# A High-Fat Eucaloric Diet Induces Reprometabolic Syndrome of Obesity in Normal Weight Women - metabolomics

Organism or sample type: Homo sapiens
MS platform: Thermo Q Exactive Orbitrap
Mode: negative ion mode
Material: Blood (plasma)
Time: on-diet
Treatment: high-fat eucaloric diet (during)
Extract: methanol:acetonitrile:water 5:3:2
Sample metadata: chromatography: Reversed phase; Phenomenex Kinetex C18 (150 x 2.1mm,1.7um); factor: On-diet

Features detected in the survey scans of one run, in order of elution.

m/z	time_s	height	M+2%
198.931	113	9.4e4	-
315.182	113	9.1e4	-
329.110	113	9.1e4	-
278.051	113	8.7e4	-
66.643	113	8.7e4	-
397.076	113	8.5e4	-
74.989	113	8.4e4	-
517.270	113	8.1e4	-
355.029	113	8.1e4	-
303.093	113	8.0e4	-
65.141	113	7.6e4	-
262.059	113	7.6e4	-
449.035	113	7.6e4	-
322.027	113	6.9e4	-
571.096	113	6.3e4	-
313.239	113	5.8e4	-
130.956	113	5.7e4	-
126.055	113	5.6e4	-
563.076	113	5.4e4	-
276.054	113	3.0e5	-
76.967	113	2.3e5	-
182.988	113	2.0e5	-
595.495	113	1.0e5	-
289.084	113	9.2e4	-
118.029	113	8.5e4	-
141.985	113	6.6e4	-
211.025	113	4.3e4	-
115.039	113	2.7e5	-
128.034	113	2.6e5	-
144.110	113	2.1e5	-
118.931	113	1.8e5	-
324.094	113	1.3e5	-
136.990	113	6.4e4	-
99.044	113	6.4e4	-
263.056	113	6.3e4	-
135.970	114	3.2e5	-
279.164	114	3.2e5	-
248.080	114	3.0e5	-
297.065	114	2.9e5	-
129.055	114	2.7e5	-
619.289	114	2.7e5	-
136.891	114	2.6e5	-
551.254	114	2.4e5	-
595.290	114	2.0e5	-
101.023	114	1.7e5	-
780.416	114	1.3e5	-
321.175	114	1.1e5	-
85.028	114	1.1e5	-
279.049	114	8.5e4	-
303.101	114	7.3e4	-
254.151	114	7.1e4	-
137.023	114	6.9e4	-
122.024	114	5.5e4	-
149.060	114	5.0e4	-
206.898	114	5.0e4	-
838.560	114	4.8e4	-
111.044	114	4.6e4	-
166.040	114	1.7e5	-
169.086	114	9.5e4	-
167.037	114	9.4e4	-
131.070	114	6.1e4	-
122.974	114	5.8e4	-
196.901	114	5.6e4	-
409.237	114	5.4e4	-
650.367	114	5.4e4	-
141.055	114	5.3e4	-
134.024	114	3.7e5	-
243.160	114	2.4e5	-
211.046	114	2.0e5	-
99.924	114	1.7e5	-
271.229	114	1.7e5	-
452.279	114	1.4e5	-
241.039	114	1.2e5	-
788.545	114	1.1e5	-
361.063	114	8.2e4	-
379.157	114	7.4e4	-
117.054	114	7.3e4	-
329.234	114	7.1e4	-
127.075	114	7.0e4	-
149.009	114	6.5e4	-
255.160	114	6.2e4	-
760.515	114	5.9e4	-
524.300	114	5.9e4	-
568.363	115	3.6e5	-
421.187	115	3.2e5	-
375.182	115	9.2e4	-
378.242	115	7.9e4	-
526.316	115	7.7e4	-
479.284	115	6.8e4	-
108.005	115	5.2e4	-
184.949	115	4.9e4	-
556.326	115	3.8e5	-
353.201	115	3.7e5	-
223.028	115	1.2e5	-
297.244	115	1.0e5	-
299.260	115	1.0e5	-
100.984	115	6.7e4	-
114.935	115	6.0e4	-
187.097	115	4.4e4	-
277.148	115	3.8e4	-
163.967	115	3.6e4	-
100.932	116	3.4e5	-
138.019	116	2.8e5	-
253.094	116	2.3e5	-
172.040	116	2.3e5	-
397.227	116	1.3e5	-
323.190	116	1.2e5	-
229.181	116	8.3e4	-
305.161	116	7.0e4	-
156.920	116	5.2e4	-
421.226	116	2.5e5	-
144.922	116	2.2e5	-
305.216	116	1.6e5	-
201.149	116	1.5e5	-
115.919	116	1.5e5	-
156.066	116	1.3e5	-
720.898	116	1.1e5	-
136.039	116	1.0e5	-
810.530	116	9.6e4	-
155.070	116	7.5e4	-
624.315	116	7.3e4	-
305.033	116	7.2e4	-
222.134	116	7.0e4	-
789.549	116	6.9e4	-
256.192	116	6.4e4	-
178.941	116	6.2e4	-
588.331	116	6.0e4	-
163.079	116	5.6e4	-
291.145	116	5.6e4	-
329.197	116	5.4e4	-
857.676	116	5.3e4	-
613.265	116	3.4e4	-
313.115	116	2.7e5	-
162.099	116	2.6e5	-
597.306	116	1.1e5	-
500.279	116	1.1e5	-
609.323	116	5.2e4	-
238.102	116	4.8e4	-
241.181	116	4.4e4	-
834.529	117	1.4e5	-
636.350	117	1.0e5	-
151.039	117	9.7e4	-
602.347	117	9.1e4	-
842.552	117	7.3e4	-
367.216	117	5.5e4	-
190.050	117	5.0e4	-
101.932	117	4.6e4	-
557.355	117	4.4e4	-
203.046	117	5.9e4	-
303.200	117	4.8e4	-
209.109	117	4.0e4	-
163.096	118	1.7e5	-
407.208	118	1.7e5	-
307.195	118	9.0e4	-
405.193	118	7.0e4	-
125.023	118	4.7e4	-
143.045	118	4.5e4	-
337.206	118	1.2e5	-
150.001	118	2.7e5	-
284.104	118	6.5e4	-
141.022	118	3.3e4	-
582.379	119	4.4e5	-
802.562	119	4.2e5	-
297.120	119	4.0e5	-
786.530	119	2.3e5	-
778.560	119	2.3e5	-
283.192	119	2.1e5	-
208.105	119	2.0e5	-
608.319	119	1.8e5	-
199.133	119	1.8e5	-
622.335	119	1.5e5	-
480.310	119	1.4e5	-
161.035	119	1.1e5	-
885.551	119	1.0e5	-
419.248	119	9.8e4	-
612.262	119	9.0e4	-
580.328	119	8.5e4	-
835.534	119	8.5e4	-
381.232	119	7.5e4	-
238.097	119	7.3e4	-
183.102	119	6.8e4	-
375.258	119	5.5e4	-
638.369	119	4.8e4	-
343.071	119	4.4e4	-
861.551	119	4.1e4	-
843.558	119	3.7e4	-
761.583	119	1.4e5	-
604.363	119	1.3e5	-
747.567	119	9.0e4	-
680.415	119	6.0e4	-
143.020	119	5.3e4	-
371.084	119	5.1e4	-
538.351	119	5.0e4	-
353.217	119	4.8e4	-
188.071	119	4.3e4	-
277.145	119	9.9e4	-
321.211	119	6.5e4	-
294.179	119	5.0e4	-
733.551	119	4.7e4	-
295.086	119	4.7e4	-
168.989	119	3.5e4	-
257.176	120	1.5e5	-
152.034	120	1.3e5	-
373.242	120	8.4e4	-
590.348	120	7.4e4	-
632.319	120	6.5e4	-
504.310	120	5.3e4	-
908.565	120	4.7e4	-
524.148	120	4.4e4	-
524.336	120	3.7e4	-
125.054	120	3.2e4	-
473.283	120	8.1e4	-
225.113	120	6.2e4	-
646.335	120	5.7e4	-
419.230	120	5.6e4	-
290.198	120	4.1e4	-
199.170	121	1.7e5	-
116.079	121	3.7e4	-
305.180	121	5.5e4	-
357.087	121	4.5e4	-
141.010	121	4.0e4	-
270.208	121	1.6e5	-
478.295	121	1.5e5	-
211.127	121	1.3e5	-
343.213	121	1.2e5	-
433.263	121	8.4e4	-
269.176	121	7.8e4	-
528.274	121	7.3e4	-
666.399	121	5.7e4	-
268.192	121	5.4e4	-
497.129	121	5.1e4	-
281.176	121	5.0e4	-
660.351	121	4.5e4	-
313.166	121	3.6e4	-
285.171	121	3.5e4	-
167.107	122	2.4e5	-
583.382	122	1.5e5	-
521.119	122	6.7e4	-
371.227	122	6.1e4	-
652.384	122	5.4e4	-
417.232	122	5.0e4	-
507.157	122	4.7e4	-
257.133	122	4.6e4	-
431.248	122	5.7e4	-
281.140	122	4.5e4	-
160.935	122	4.1e4	-
153.091	122	2.4e5	-
209.118	122	2.3e5	-
803.565	122	2.0e5	-
297.048	122	1.7e5	-
313.121	122	6.6e4	-
447.276	122	5.3e4	-
315.058	122	5.0e4	-
276.992	122	4.0e4	-
503.109	123	2.4e5	25
599.322	123	7.1e4	-
102.955	123	7.1e4	-
125.096	123	6.3e4	-
894.548	123	4.8e4	-
225.149	123	3.1e4	-
215.051	123	1.3e5	-
569.366	123	1.1e5	-
262.976	123	5.2e4	-
391.287	123	4.4e5	-
451.307	123	2.0e5	-
191.107	123	1.6e5	-
437.292	123	1.3e5	-
277.185	123	3.3e4	-
291.162	124	5.9e4	-
112.986	124	4.5e4	-
299.187	124	6.7e4	-
319.195	124	4.8e4	-
285.066	124	1.4e5	-
626.348	124	6.3e4	-
300.101	124	5.7e4	-
806.591	124	4.6e4	-
487.198	124	4.6e4	-
224.027	125	1.9e5	-
286.203	125	1.6e5	-
91.021	125	8.0e4	-
422.258	125	4.3e4	-
311.118	125	1.5e5	-
431.177	125	1.3e5	-
226.181	125	7.2e4	-
248.961	125	5.5e4	-
190.073	125	5.0e4	-
612.332	125	5.0e4	-
197.118	125	4.6e4	-
216.089	125	4.4e4	-
272.187	125	4.3e4	-
158.046	125	3.4e4	-
192.077	125	3.4e4	-
566.348	125	1.8e5	-
271.192	125	1.2e5	-
215.010	125	7.4e4	-
552.331	125	6.3e4	-
212.094	125	5.9e4	-
524.279	125	5.9e4	-
297.280	125	5.8e4	-
158.071	125	5.1e4	-
142.040	125	4.7e4	-
156.056	125	4.6e4	-
191.093	125	3.9e4	-
325.202	125	3.8e4	-
155.107	126	1.1e5	-
164.950	126	9.1e4	-
295.192	126	6.2e4	-
401.303	126	4.6e4	-
452.279	126	4.2e4	-
185.118	126	3.6e4	-
371.139	126	4.2e5	9
850.561	126	3.9e5	-
282.208	126	2.8e5	-
359.263	126	2.2e5	-
277.145	126	1.1e5	-
311.014	126	5.3e4	-
580.363	126	3.2e5	-
379.199	126	5.2e4	-
141.066	126	5.2e4	-
319.177	126	5.1e4	-
225.186	126	4.6e4	-
365.146	126	4.6e4	-
300.102	126	4.2e4	-
253.145	126	3.4e4	-
339.236	127	7.9e4	-
838.561	127	4.1e4	-
403.253	127	2.9e5	23
219.102	127	7.8e4	-
333.210	127	6.2e4	-
347.226	127	5.0e4	-
446.171	128	4.1e5	-
417.268	128	3.2e5	-
435.279	128	8.6e4	-
436.283	128	7.3e4	-
367.199	128	6.8e4	-
497.168	128	6.4e4	-
385.181	128	6.0e4	-
181.123	128	5.4e4	-
434.154	128	4.6e4	-
852.576	128	2.8e5	-
406.272	128	1.5e5	-
425.131	128	1.3e5	-
357.247	128	1.2e5	-
448.174	128	1.2e5	-
790.562	128	9.0e4	-
93.399	128	7.4e4	-
205.123	128	5.8e4	-
353.184	128	5.5e4	-
355.168	128	5.3e4	-
265.181	128	4.4e4	-
501.111	128	4.3e4	-
233.155	128	4.1e4	-
91.842	128	4.1e4	-
309.208	128	1.9e5	-
891.596	128	6.6e4	-
871.692	128	5.6e4	-
535.410	128	3.8e4	-
419.152	129	2.8e5	-
459.203	129	2.6e5	-
851.565	129	2.2e5	-
828.572	129	1.9e5	-
804.575	129	1.5e5	-
843.593	129	1.1e5	-
213.186	129	1.0e5	-
368.163	129	1.0e5	-
451.307	129	9.0e4	-
418.272	129	8.9e4	-
491.144	129	8.8e4	-
371.067	129	6.8e4	-
876.577	129	6.4e4	-
776.546	129	5.7e4	-
381.196	129	5.6e4	-
483.282	129	5.2e4	-
214.153	129	5.2e4	-
437.291	129	4.9e4	-
361.242	129	4.8e4	-
594.376	129	4.1e4	-
468.192	129	3.5e5	-
211.134	129	3.0e5	-
237.111	129	9.3e4	-
297.207	129	8.8e4	-
283.110	129	8.2e4	-
229.181	129	2.6e5	-
112.050	129	1.3e5	-
225.111	129	1.2e5	-
94.028	129	8.0e4	-
93.044	129	8.0e4	-
94.003	129	7.7e4	-
112.986	129	4.1e4	-
285.208	130	2.7e5	-
385.171	130	1.7e5	-
487.419	130	1.3e5	-
460.207	130	7.8e4	-
827.565	130	4.4e5	-
866.592	130	4.3e5	-
792.577	130	3.9e5	22
384.177	130	3.6e5	-
504.165	130	2.6e5	-
433.152	130	1.8e5	-
890.593	130	1.4e5	-
